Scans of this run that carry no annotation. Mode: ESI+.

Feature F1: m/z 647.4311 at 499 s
343.193,"100";
361.199,"49";
373.204,"12";
344.203,"10";
362.201,"9";
445.324,"8";
263.228,"7";
132.974,"6";
119.093,"6";
121.106,"6";
226.943,"6";
386.187,"6";
152.046,"5";
309.167,"5";
210.091,"5";
261.168,"5";
343.128,"5";
337.133,"5";
431.218,"5";
443.219,"5";
568.329,"5";
125.100,"5"

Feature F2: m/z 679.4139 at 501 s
679.415,"100";
325.208,"71";
373.208,"13";
326.213,"10";
374.207,"8";
184.074,"7";
349.203,"6";
323.148,"5";
350.208,"4";
191.103,"3";
358.235,"3";
321.237,"3";
377.249,"3"

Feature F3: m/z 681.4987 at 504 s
325.209,"100";
326.215,"25";
184.075,"13";
375.219,"10";
679.420,"8";
185.084,"7";
193.085,"4"

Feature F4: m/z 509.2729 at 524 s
509.274,"100";
453.213,"15";
283.257,"9";
373.220,"8";
353.159,"7";
281.096,"6";
397.151,"5";
323.185,"5";
207.134,"5";
107.055,"5";
244.074,"5";
373.187,"4"

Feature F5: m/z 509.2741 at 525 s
509.271,"100";
453.215,"11";
228.239,"10";
237.112,"8";
113.062,"7";
263.084,"5";
305.131,"5";
195.105,"5";
281.138,"5";
193.090,"5";
155.072,"5";
280.124,"4";
353.073,"4";
447.372,"4";
139.120,"4";
150.049,"4";
507.392,"4";
193.123,"4";
439.194,"4";
250.245,"4";
209.072,"4";
475.342,"4"

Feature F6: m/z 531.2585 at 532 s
531.259,"100";
209.115,"7";
179.115,"7";
121.061,"6";
340.221,"6";
328.219,"6";
165.093,"6";
373.352,"5";
149.101,"5";
211.099,"5";
177.101,"5";
375.176,"5";
407.103,"5";
327.235,"4"

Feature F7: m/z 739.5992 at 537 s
381.293,"100";
184.073,"34";
177.113,"14";
382.307,"12";
599.522,"11";
103.077,"10";
385.234,"9";
135.004,"8";
598.484,"8";
601.492,"8";
327.225,"8";
211.063,"8";
599.464,"7";
381.188,"7";
125.005,"7";
575.497,"7";
191.128,"6";
597.528,"6";
83.056,"6";
417.241,"6";
622.856,"6";
125.133,"5"

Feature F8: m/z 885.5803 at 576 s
495.305,"100";
496.307,"21";
283.023,"21";
497.310,"10";
284.016,"9";
266.106,"8";
710.839,"8";
99.045,"8";
253.144,"7";
279.157,"7";
322.056,"7";
515.286,"7";
566.559,"7";
397.139,"7";
612.732,"7";
413.173,"6";
117.084,"6";
373.271,"6";
821.598,"6";
431.371,"6";
282.145,"6";
165.055,"5"

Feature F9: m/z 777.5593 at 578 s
184.074,"100";
146.984,"12";
777.566,"11";
597.489,"7";
185.075,"5"

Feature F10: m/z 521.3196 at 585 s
481.278,"100";
482.280,"18";
135.008,"16";
521.313,"9";
181.086,"8";
295.150,"8";
235.038,"6";
101.062,"6";
208.076,"6";
195.097,"5";
281.139,"5";
386.171,"5";
197.086,"4";
277.140,"4";
252.869,"4"

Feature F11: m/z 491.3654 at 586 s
491.364,"100";
240.915,"28";
321.137,"7";
135.014,"6";
241.917,"6";
284.879,"5";
489.337,"5"

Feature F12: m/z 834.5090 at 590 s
184.076,"100";
208.003,"14";
146.986,"13";
185.081,"8";
177.114,"8";
832.559,"6";
649.509,"6";
776.603,"5";
611.897,"5";
654.621,"5";
831.588,"4";
201.160,"4"

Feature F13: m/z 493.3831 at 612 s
493.379,"100";
240.917,"12";
265.104,"6";
90.981,"6";
220.916,"5";
207.105,"4";
270.065,"4";
193.091,"4";
176.031,"4";
253.150,"4";
352.226,"4";
136.010,"4";
235.099,"4";
437.219,"4";
172.064,"4";
293.093,"4";
242.913,"3";
281.905,"3"

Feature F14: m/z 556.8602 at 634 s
216.928,"100";
226.950,"67";
158.969,"51";
284.997,"50";
287.048,"48";
227.954,"47";
197.111,"46";
353.185,"41";
176.071,"40";
428.277,"36";
253.111,"36";
241.004,"34";
223.096,"33";
218.921,"32";
123.048,"31";
177.086,"31";
351.004,"31";
181.081,"30";
209.084,"30";
205.047,"28";
318.182,"28";
327.179,"28"

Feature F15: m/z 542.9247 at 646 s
135.005,"100";
256.268,"19";
311.291,"12";
270.973,"9";
134.020,"8";
158.964,"8";
200.949,"8";
312.290,"7";
123.042,"6";
226.953,"6";
215.029,"6";
89.064,"5";
199.071,"5";
274.273,"5";
283.107,"5";
349.194,"5";
357.239,"5";
156.014,"5";
206.046,"5";
120.003,"4"

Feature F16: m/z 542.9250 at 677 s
135.005,"100";
312.291,"15";
179.066,"11";
200.955,"10";
161.032,"7";
540.535,"7";
311.288,"7";
251.117,"6";
193.083,"6";
302.946,"6";
237.110,"6";
351.211,"6";
315.165,"6";
339.088,"6";
158.968,"5";
398.139,"5";
440.241,"5";
197.117,"5";
322.847,"5";
263.163,"5";
102.098,"5";
195.111,"5"

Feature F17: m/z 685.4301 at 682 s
685.430,"100";
617.504,"13";
253.101,"8";
297.167,"7";
189.021,"7";
341.183,"6";
184.986,"6";
217.112,"6";
219.130,"6";
619.538,"6";
228.998,"5";
238.991,"5";
683.405,"5";
498.382,"5";
533.217,"5";
270.967,"5";
393.144,"5";
113.062,"5";
486.394,"5";
620.575,"5"

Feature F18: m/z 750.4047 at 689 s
709.375,"100";
711.374,"69";
710.377,"57";
712.380,"15";
226.955,"8";
270.980,"7";
135.004,"7";
341.018,"4"

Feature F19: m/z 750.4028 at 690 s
709.380,"100";
710.387,"62";
711.378,"45";
135.006,"26";
712.386,"22";
226.959,"18";
270.975,"15";
295.150,"6";
365.163,"6";
707.769,"6";
464.173,"5";
200.972,"5";
169.048,"5";
253.135,"5";
459.196,"5";
406.242,"5";
176.002,"4";
425.210,"4";
151.045,"4";
503.413,"4";
683.442,"4";
469.264,"4"

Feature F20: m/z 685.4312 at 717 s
685.435,"100"

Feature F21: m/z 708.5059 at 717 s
551.331,"100";
607.391,"58";
663.455,"54";
495.267,"53";
608.393,"40";
552.322,"32";
664.456,"19";
496.267,"9";
663.381,"8";
439.207,"6";
609.390,"6";
609.423,"6";
363.175,"6";
639.490,"6";
295.143,"5";
553.327,"5";
338.192,"5";
495.162,"5";
666.464,"5";
665.455,"4";
450.281,"4";
708.510,"4"

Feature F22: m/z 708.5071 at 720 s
551.331,"100";
607.393,"98";
663.456,"65";
495.267,"59";
608.394,"38";
552.329,"31";
664.459,"30";
496.274,"24";
439.206,"10";
553.332,"10";
609.387,"7";
665.465,"6";
497.268,"5"

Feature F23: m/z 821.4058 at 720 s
685.432,"100";
686.440,"55";
687.430,"15";
195.101,"9";
158.100,"7";
156.141,"7";
226.951,"6";
137.106,"5";
686.385,"5";
82.953,"5";
210.085,"5";
686.858,"4";
267.986,"4";
421.210,"4";
161.091,"4";
294.941,"4"

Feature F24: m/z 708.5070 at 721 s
551.328,"100";
607.390,"93";
495.266,"85";
663.453,"56";
552.332,"49";
608.398,"37";
664.452,"32";
496.267,"23";
439.203,"10";
553.335,"8";
665.470,"7";
237.108,"6";
609.396,"5";
497.270,"4";
226.953,"4"

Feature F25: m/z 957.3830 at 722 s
295.152,"100";
226.952,"90";
293.134,"28";
685.436,"15";
294.937,"15";
295.123,"15";
296.154,"9";
686.433,"9";
293.178,"7";
161.006,"7";
270.979,"7";
297.092,"6";
296.124,"6";
158.966,"5";
621.096,"5";
230.985,"5";
352.224,"5";
578.891,"5";
887.484,"4";
191.073,"4";
476.978,"4";
233.111,"4"

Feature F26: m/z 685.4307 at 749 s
685.434,"100";
615.497,"13";
135.007,"6";
617.513,"5";
383.140,"4";
351.186,"4";
683.626,"4";
616.507,"3";
296.147,"3";
163.075,"3";
425.200,"3";
315.212,"3";
249.075,"3";
379.184,"3";
627.572,"3";
299.096,"3";
317.220,"3";
343.001,"3";
323.159,"3";
399.218,"3";
683.403,"3";
186.962,"2"

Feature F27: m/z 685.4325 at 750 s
685.429,"100";
615.495,"7";
124.049,"4";
177.088,"4";
237.108,"4";
616.481,"4";
683.592,"3";
323.148,"3";
125.022,"3";
106.956,"3";
262.093,"3";
322.148,"2";
193.073,"2";
195.100,"2";
208.060,"2";
287.024,"2";
343.216,"2";
181.076,"2";
197.074,"2";
495.230,"2";
613.540,"2";
255.159,"2"

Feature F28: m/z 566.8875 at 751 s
226.953,"100";
158.964,"20";
362.923,"19";
565.266,"9";
227.959,"8";
298.020,"7";
177.098,"7";
163.076,"6";
297.101,"6";
205.055,"6";
303.084,"6";
264.155,"6";
329.163,"6";
335.221,"6";
420.274,"6";
341.015,"5"

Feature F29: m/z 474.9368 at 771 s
135.006,"100";
270.980,"27";
473.337,"13";
123.046,"10";
136.010,"10";
158.966,"9";
134.018,"8";
307.150,"7";
160.038,"7";
107.966,"6";
341.148,"6";
162.047,"6";
473.184,"6";
324.155,"6";
382.189,"6";
217.046,"5";
273.023,"5";
169.092,"5";
90.980,"5";
216.919,"5"

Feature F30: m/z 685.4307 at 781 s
685.439,"100";
226.950,"10";
253.147,"7";
195.098,"7";
201.096,"6";
209.082,"6";
181.090,"6";
303.241,"5";
121.064,"5";
249.149,"5";
120.994,"5";
315.188,"5";
207.065,"5";
683.643,"5";
390.336,"4";
383.132,"4";
189.013,"4";
525.320,"4"

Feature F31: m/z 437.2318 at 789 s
437.234,"100";
162.999,"7";
209.076,"7";
309.170,"7";
244.895,"6";
160.008,"6";
179.069,"6";
193.076,"6";
121.063,"6";
135.000,"6"

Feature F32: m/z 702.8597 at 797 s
226.952,"100";
184.075,"25";
362.927,"19";
158.966,"19";
294.937,"7";
430.912,"5"

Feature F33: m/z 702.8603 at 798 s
226.952,"100";
184.075,"24";
158.965,"19";
362.926,"16";
430.909,"7";
294.936,"7";
90.981,"4"

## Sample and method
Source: Mus musculus
Instrument: maXis 4G
Treatment: PLT bile acid gavage
Material: liver
Extract: methanol-water (7:3)
Study: Bile acids gavage experiment
Accession: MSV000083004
